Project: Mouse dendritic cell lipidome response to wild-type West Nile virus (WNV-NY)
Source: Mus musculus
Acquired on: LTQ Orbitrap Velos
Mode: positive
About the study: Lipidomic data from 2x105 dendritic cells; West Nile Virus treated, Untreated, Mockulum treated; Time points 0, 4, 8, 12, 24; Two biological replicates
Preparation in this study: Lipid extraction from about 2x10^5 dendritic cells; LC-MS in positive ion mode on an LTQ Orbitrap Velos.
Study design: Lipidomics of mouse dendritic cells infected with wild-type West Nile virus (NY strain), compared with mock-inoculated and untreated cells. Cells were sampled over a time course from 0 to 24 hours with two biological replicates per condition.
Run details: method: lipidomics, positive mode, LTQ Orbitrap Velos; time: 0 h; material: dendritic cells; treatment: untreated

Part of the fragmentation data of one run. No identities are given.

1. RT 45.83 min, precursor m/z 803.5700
++++ (50-100%): 413.279
+++ (15-50%): 786.505 220.085 219.106
++ (4-15%): 785.464 730.564 414.016 221.278
+ (0-4%): 204.112 203.224

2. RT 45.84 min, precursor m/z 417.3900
++++ (50-100%): 361.108
++ (4-15%): 400.417 399.418 387.209 335.263 305.051 279.191 210.989
+ (0-4%): 408.757 362.168 229.098 223.156 215.191 164.976 147.067

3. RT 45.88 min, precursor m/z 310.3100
++++ (50-100%): 310.313
+++ (15-50%): 293.287 275.276
++ (4-15%): 149.134 142.124 135.118 128.108 121.102 114.092 111.118 109.102 100.077 97.102 95.087
+ (0-4%): 163.150 139.113 125.097 111.082

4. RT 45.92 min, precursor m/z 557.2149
++++ (50-100%): 540.219
+++ (15-50%): 539.225
++ (4-15%): 501.211 339.959 183.096
+ (0-4%): 523.569 522.552

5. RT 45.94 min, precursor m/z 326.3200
++++ (50-100%): 308.316 251.069
+++ (15-50%): 309.328 242.242 228.251 214.212 200.241
++ (4-15%): 291.354 272.308 270.274 268.291 267.138 259.161 256.217 241.201 185.199 175.056 143.114

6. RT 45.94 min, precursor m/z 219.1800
++++ (50-100%): 219.177
++ (4-15%): 141.002
+ (0-4%): 203.146 163.150 149.134 135.118 121.103 105.046 95.050

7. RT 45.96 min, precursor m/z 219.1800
++++ (50-100%): 163.158 141.079
+++ (15-50%): 203.151 137.139 135.140 109.040
++ (4-15%): 164.108 161.132 157.195 145.051 138.992 127.120 125.158
+ (0-4%): 204.246 175.222

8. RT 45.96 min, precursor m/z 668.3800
++++ (50-100%): 623.323
+++ (15-50%): 567.260 511.196
++ (4-15%): 622.320 566.258 510.194 336.184
+ (0-4%): 337.187 335.180 311.296 280.121 272.211

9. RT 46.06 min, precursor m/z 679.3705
++++ (50-100%): 662.447 606.540 470.928 184.098
+++ (15-50%): 671.317 633.789 589.244 550.349 462.529 453.786 365.163 308.992
++ (4-15%): 577.483

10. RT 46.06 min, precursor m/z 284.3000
++++ (50-100%): 267.330
+++ (15-50%): 266.244 249.280
++ (4-15%): 248.276 97.044
+ (0-4%): 256.283 228.201 212.964 210.227 200.165 191.194 185.202 158.197 152.986 151.061 143.129 142.124 128.141

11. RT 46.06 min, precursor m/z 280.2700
++++ (50-100%): 280.267 263.240
+++ (15-50%): 245.229
++ (4-15%): 179.181 165.166 149.134 142.124 128.108 123.118 114.093 109.102 95.087
+ (0-4%): 184.171 163.150 151.150 137.134 135.118 121.102

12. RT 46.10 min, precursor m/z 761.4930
++++ (50-100%): 184.075
+++ (15-50%): 219.177
++ (4-15%): 185.079

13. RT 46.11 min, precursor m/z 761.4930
++++ (50-100%): 219.139
+++ (15-50%): 744.478
++ (4-15%): 743.678 688.513 632.481 576.206 203.072 184.126
+ (0-4%): 687.401 520.343

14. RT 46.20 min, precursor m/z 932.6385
++++ (50-100%): 621.421
+++ (15-50%): 312.326
++ (4-15%): 915.598 914.735 888.168 887.461
+ (0-4%): 874.860 827.107 810.502 669.500 625.633 565.444 313.075

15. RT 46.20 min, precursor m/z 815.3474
++++ (50-100%): 195.038 116.969
++ (4-15%): 219.176 184.075
+ (0-4%): 776.985 662.426 540.044 214.159 169.076 134.980

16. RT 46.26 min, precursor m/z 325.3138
++++ (50-100%): 271.265 97.102 95.087
+++ (15-50%): 307.301 289.293 266.062 259.274 253.048 233.229 189.823 179.032 123.118 111.118 109.102

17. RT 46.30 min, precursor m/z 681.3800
++++ (50-100%): 622.433
+++ (15-50%): 621.412
++ (4-15%): 673.245 663.422 645.645 628.822 625.429 592.261 583.406 555.555 523.682
+ (0-4%): 675.544 617.258 616.285 566.312 428.841 417.392 195.199

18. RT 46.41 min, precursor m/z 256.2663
++++ (50-100%): 238.223
+++ (15-50%): 220.178 214.150 202.193 180.026 172.043 167.087 144.190 130.151 116.151 102.116
++ (4-15%): 239.262 228.278 183.220 158.139 139.098 137.111 97.099

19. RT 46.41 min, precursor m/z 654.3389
++++ (50-100%): 418.166 311.298
+++ (15-50%): 624.333 581.251 417.161 361.102 359.033 117.011
++ (4-15%): 637.310 509.151 476.867 387.146 362.106 354.193 353.193 313.975 165.034 159.025

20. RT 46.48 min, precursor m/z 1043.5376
++++ (50-100%): 914.421 858.386 802.368
++ (4-15%): 965.588 915.337 913.136 862.721 859.312 523.737
+ (0-4%): 1027.885 1021.682 971.995 875.657 864.458 856.959 846.746 779.672 627.436

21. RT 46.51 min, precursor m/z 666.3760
++++ (50-100%): 621.317
+++ (15-50%): 565.254 509.190
++ (4-15%): 453.127 433.158 335.181 279.117 271.208
+ (0-4%): 223.054 215.145

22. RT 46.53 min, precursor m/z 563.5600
++++ (50-100%): 282.251
++ (4-15%): 546.556 545.452 491.524 281.268
+ (0-4%): 518.675 505.547 265.269 247.241

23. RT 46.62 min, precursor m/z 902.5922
++++ (50-100%): 902.586 886.119 603.642
+++ (15-50%): 828.512 621.355 601.649
++ (4-15%): 884.960 846.180 805.234 803.060 769.384 731.484 724.312 699.481 622.390 579.437 497.381 344.179

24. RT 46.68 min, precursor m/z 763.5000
++++ (50-100%): 220.108 219.120
+++ (15-50%): 746.423 745.413 690.458 221.179
++ (4-15%): 718.515 689.477 634.457 633.554 578.285 576.540 546.372 521.516 203.086
+ (0-4%): 744.229 651.148 179.009

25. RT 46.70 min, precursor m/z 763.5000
++++ (50-100%): 220.115 219.113
+++ (15-50%): 746.453 690.395 221.140
++ (4-15%): 745.802 689.466 634.414 633.408 578.471 546.330 328.090 204.131 203.198 184.089
+ (0-4%): 744.580 632.407 577.376

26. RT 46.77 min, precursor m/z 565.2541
++++ (50-100%): 509.190
+++ (15-50%): 335.134
++ (4-15%): 453.104 279.063 271.197
+ (0-4%): 510.129 241.177 215.095

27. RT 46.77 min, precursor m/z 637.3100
++++ (50-100%): 581.250
+++ (15-50%): 637.312 525.186
++ (4-15%): 393.091

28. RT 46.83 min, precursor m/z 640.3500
++++ (50-100%): 584.257
+++ (15-50%): 583.252 528.194 434.162 133.087
++ (4-15%): 527.191 433.160 395.094 388.204 332.135 331.133 177.114
+ (0-4%): 624.931 546.900 241.135 195.879 170.848 117.062

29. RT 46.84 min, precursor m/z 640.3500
++++ (50-100%): 623.455 584.363
+++ (15-50%): 583.317
++ (4-15%): 624.462 622.280 434.188 433.258 388.278
+ (0-4%): 605.457 595.562 585.374 582.463 577.465 353.212

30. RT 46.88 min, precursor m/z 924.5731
++++ (50-100%): 909.307 709.128 706.589 700.709 575.920
+++ (15-50%): 906.528 901.519 793.623 788.624 776.490 768.436 742.643 688.670 643.261 642.521 627.659 611.664 397.188

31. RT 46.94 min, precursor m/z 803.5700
++++ (50-100%): 220.116 219.121
+++ (15-50%): 786.579 785.962 221.126
++ (4-15%): 730.555 562.204 203.122
+ (0-4%): 784.792 729.680 674.499 618.427 561.190 505.192 325.336 204.137

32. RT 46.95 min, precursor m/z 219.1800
++++ (50-100%): 163.206 140.963
++ (4-15%): 203.182 202.239 191.783 191.145 161.176 150.030
+ (0-4%): 189.208 145.155

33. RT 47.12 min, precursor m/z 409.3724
++++ (50-100%): 391.361
+++ (15-50%): 373.351 121.103 109.102 95.087
++ (4-15%): 337.314 319.303 301.292 225.223 151.150 149.134 144.140 137.134 135.118 123.118 111.118 107.087 97.102

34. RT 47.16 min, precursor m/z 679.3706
++++ (50-100%): 662.812 643.488 616.363 605.521 596.614 551.575 550.543 549.434 351.925 237.023
+++ (15-50%): 661.752 657.390 569.204 509.231 473.276 345.312 337.153 227.066

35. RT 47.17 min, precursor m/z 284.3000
++++ (50-100%): 267.275 249.271
+++ (15-50%): 266.250 248.202
++ (4-15%): 214.209 185.159
+ (0-4%): 225.275 192.219 167.083 158.156 143.079 112.149 88.103

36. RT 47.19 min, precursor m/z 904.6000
++++ (50-100%): 605.597
+++ (15-50%): 887.830 877.125 872.551 841.707 693.526 670.361 631.705 624.670 603.614 445.241 328.756 299.718
++ (4-15%): 659.819 622.279 604.692 570.421 378.467

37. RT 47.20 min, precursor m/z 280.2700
++++ (50-100%): 280.267 263.240 245.229
+++ (15-50%): 128.108 123.118 114.093 109.102 97.102 95.087
++ (4-15%): 179.181 165.166 163.150 161.134 149.134 147.118 137.134 135.118 121.102

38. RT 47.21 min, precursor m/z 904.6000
++++ (50-100%): 887.792 886.880 846.765 802.783 603.799
+++ (15-50%): 869.819 862.429 859.536 771.819 714.637 623.246 621.414 606.726 605.707 604.736 561.377 506.581 468.286

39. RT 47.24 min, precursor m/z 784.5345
++++ (50-100%): 184.075
++ (4-15%): 309.281 220.180 219.177
+ (0-4%): 513.713 496.917 469.897 419.682 261.314 261.165 203.141 194.062 185.078 116.899

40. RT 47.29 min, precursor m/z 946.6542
++++ (50-100%): 621.454 326.298
++ (4-15%): 929.690 928.541
+ (0-4%): 873.501 811.631 806.540 655.617 565.612 487.189 327.287

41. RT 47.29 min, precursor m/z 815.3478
++++ (50-100%): 195.038
+++ (15-50%): 116.969
++ (4-15%): 219.176 184.075

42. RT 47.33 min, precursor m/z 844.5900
++++ (50-100%): 788.619
+++ (15-50%): 830.131 827.639 826.847 825.594 809.726 787.646 786.636 781.807 732.639 668.865 581.996 557.640 538.178 536.030 533.523 518.909 356.207

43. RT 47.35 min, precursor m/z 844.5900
++++ (50-100%): 826.386 809.699 788.519
+++ (15-50%): 827.177 802.491 799.674 790.806 787.384 786.471 784.222 687.536 646.066 626.435 587.553 576.172 573.681 558.982 465.382

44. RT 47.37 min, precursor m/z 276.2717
++++ (50-100%): 259.183
+++ (15-50%): 258.081 241.155
++ (4-15%): 240.262 220.201 185.161 177.191 175.114 149.060 135.119
+ (0-4%): 244.262 219.227 218.173 205.156 202.212 168.049 123.053 121.120

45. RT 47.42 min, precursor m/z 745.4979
++++ (50-100%): 219.176
+++ (15-50%): 175.134 117.092 115.077
++ (4-15%): 635.235 632.474 539.104 218.182 210.195 184.075 163.115 157.126 133.087

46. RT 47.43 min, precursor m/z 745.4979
++++ (50-100%): 219.120
+++ (15-50%): 728.431
++ (4-15%): 727.682 689.350 672.418 203.173
+ (0-4%): 726.621 616.443 604.557 219.895

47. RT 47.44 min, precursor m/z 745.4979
++++ (50-100%): 219.077
+++ (15-50%): 728.366
++ (4-15%): 726.799 689.508 672.299 203.055
+ (0-4%): 616.480 560.112 504.229 424.024

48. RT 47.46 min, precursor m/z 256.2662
++++ (50-100%): 88.121
+++ (15-50%): 239.146 237.281 228.262 214.231 199.113 179.933 158.199 143.022
++ (4-15%): 241.216 224.211 206.245 188.122 139.048 135.107 125.071 69.010

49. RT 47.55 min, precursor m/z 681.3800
++++ (50-100%): 622.358
+++ (15-50%): 663.448 625.363 621.585 618.722
++ (4-15%): 673.118 664.421 649.361 646.463 627.372 623.585 597.379 571.538 558.470 536.430 485.949 397.325
+ (0-4%): 519.529

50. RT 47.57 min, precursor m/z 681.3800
++++ (50-100%): 622.356
+++ (15-50%): 623.511
++ (4-15%): 672.932 664.568 663.443 651.232 638.801 625.454 621.534 594.840 547.667 397.197 357.049 355.223 341.296 327.296
+ (0-4%): 627.120 220.185

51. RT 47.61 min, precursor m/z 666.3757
++++ (50-100%): 621.317
+++ (15-50%): 565.254 509.191
++ (4-15%): 453.128 433.159 335.181 279.117 271.209
+ (0-4%): 223.054 215.146

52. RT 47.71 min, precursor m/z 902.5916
++++ (50-100%): 603.686
+++ (15-50%): 885.724 621.370
++ (4-15%): 884.630 857.591 846.618 842.770 799.924 775.688 606.289 592.387 580.651 575.529 550.259 548.572
+ (0-4%): 844.813 699.652 628.466

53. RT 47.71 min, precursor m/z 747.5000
++++ (50-100%): 184.075
+++ (15-50%): 220.180 219.177
++ (4-15%): 706.764 667.502 552.301 509.172 455.772 380.724 351.250 272.068 261.887 260.059 259.257 250.016 186.043 185.078 106.106

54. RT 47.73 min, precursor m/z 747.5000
++++ (50-100%): 730.475 220.117 219.104
+++ (15-50%): 729.627 674.390 221.124
++ (4-15%): 689.523 673.479 606.675 204.241 203.114 184.139
+ (0-4%): 728.529 618.373 617.318 562.383 561.507 484.114

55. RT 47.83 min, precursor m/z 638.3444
++++ (50-100%): 621.345 582.327
++ (4-15%): 622.012 581.309 526.322
+ (0-4%): 583.358

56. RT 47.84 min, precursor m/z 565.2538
++++ (50-100%): 509.244
+++ (15-50%): 335.163
++ (4-15%): 453.143 279.096 271.186 241.184
+ (0-4%): 215.181

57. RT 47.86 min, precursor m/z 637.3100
++++ (50-100%): 581.250
+++ (15-50%): 637.313 525.186
++ (4-15%): 393.091

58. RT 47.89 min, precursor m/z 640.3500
++++ (50-100%): 584.258
+++ (15-50%): 583.255 528.192 434.162 433.159 388.199
++ (4-15%): 627.599 527.191 491.399 474.047 448.894 387.198 377.101 370.857 332.136 331.133 277.284 213.775

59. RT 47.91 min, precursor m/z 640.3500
++++ (50-100%): 623.310 584.281
+++ (15-50%): 583.325 434.229
++ (4-15%): 623.971 595.751 585.359 577.579 433.154 388.316 219.222
+ (0-4%): 605.113 582.183 527.292 507.721 479.484 464.328 387.313

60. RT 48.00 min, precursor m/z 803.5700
++++ (50-100%): 220.109 219.097
+++ (15-50%): 786.653 785.976 730.449 221.119
++ (4-15%): 747.539 729.287 561.474 204.141 203.119
+ (0-4%): 784.681 714.616 674.309 562.264 560.481 505.306 504.582

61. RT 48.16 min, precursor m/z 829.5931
++++ (50-100%): 219.104
++ (4-15%): 811.943 794.803 782.974 765.938 644.445 573.635 560.604 476.276 468.769 410.847 203.136
+ (0-4%): 812.564 769.754 525.372 458.151 454.443 291.269

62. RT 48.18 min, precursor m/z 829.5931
++++ (50-100%): 219.157
++ (4-15%): 811.598 773.630 682.549 644.509 621.627 601.380 588.385 573.779 474.873 428.333 219.978
+ (0-4%): 819.232 807.178 785.913 755.861 560.640 309.351

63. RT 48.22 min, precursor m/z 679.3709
++++ (50-100%): 662.446 623.466 595.285 580.313
+++ (15-50%): 633.355 491.986 470.714 463.558 450.507 422.386 389.476 379.164 377.250 291.214 219.159 184.238
++ (4-15%): 398.120 327.104

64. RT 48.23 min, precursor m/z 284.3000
++++ (50-100%): 267.272 249.267
+++ (15-50%): 266.234 248.247
++ (4-15%): 247.309 228.276 151.186 102.112
+ (0-4%): 256.269 214.213 213.241 192.242 178.012 158.168 139.129 128.132 123.119 122.056

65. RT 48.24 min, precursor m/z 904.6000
++++ (50-100%): 904.612 887.856 605.742
+++ (15-50%): 886.690 872.739 859.295 848.548 788.514 633.798 622.560 599.722
++ (4-15%): 868.805 846.573 845.672 674.662 660.621 632.796 457.350

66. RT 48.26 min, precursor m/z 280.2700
++++ (50-100%): 280.267 263.240 245.229
+++ (15-50%): 163.150 161.134 151.150 149.134 147.118 137.134 135.118 128.108 123.118 121.102 114.093 109.102 97.102 95.087
++ (4-15%): 165.165

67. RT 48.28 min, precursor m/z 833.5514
++++ (50-100%): 219.176
+++ (15-50%): 362.174 163.113
++ (4-15%): 468.218
+ (0-4%): 524.280 380.185 344.165 107.050

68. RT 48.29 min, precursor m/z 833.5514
++++ (50-100%): 704.432
+++ (15-50%): 760.361 686.451
++ (4-15%): 742.484 703.531 648.321 542.267 219.159
+ (0-4%): 798.422 705.051 685.736 592.344 524.285 486.376

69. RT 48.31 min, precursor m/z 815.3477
++++ (50-100%): 195.038
+++ (15-50%): 116.969
++ (4-15%): 184.075
+ (0-4%): 219.177

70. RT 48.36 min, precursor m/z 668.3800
++++ (50-100%): 623.323
+++ (15-50%): 567.260
++ (4-15%): 622.320 566.257 511.196 510.194 336.184
+ (0-4%): 337.186 335.180

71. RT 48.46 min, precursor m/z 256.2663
++++ (50-100%): 238.195 88.078
+++ (15-50%): 250.169 239.249 212.267 200.232 153.116 142.105 116.100 102.113
++ (4-15%): 254.277 220.205 210.231 202.241 201.183 172.088 167.164 56.058

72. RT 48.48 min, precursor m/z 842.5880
++++ (50-100%): 825.065 824.388 736.423 664.367
+++ (15-50%): 825.698 807.630 786.485 784.650 761.561 757.695 730.441 701.555 624.381 578.852 558.615 552.059 530.408 432.360

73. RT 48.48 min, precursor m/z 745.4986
++++ (50-100%): 603.284 219.176 184.075
+++ (15-50%): 689.364 659.349 632.291 96.045
++ (4-15%): 713.401 604.562 401.667 387.444 292.881

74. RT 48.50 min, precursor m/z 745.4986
++++ (50-100%): 219.173
+++ (15-50%): 728.564 727.502 689.464 672.323
++ (4-15%): 715.517 685.675 660.346 633.424 604.529 203.220
+ (0-4%): 725.983 682.628 659.475 615.960 560.286 518.530 448.121
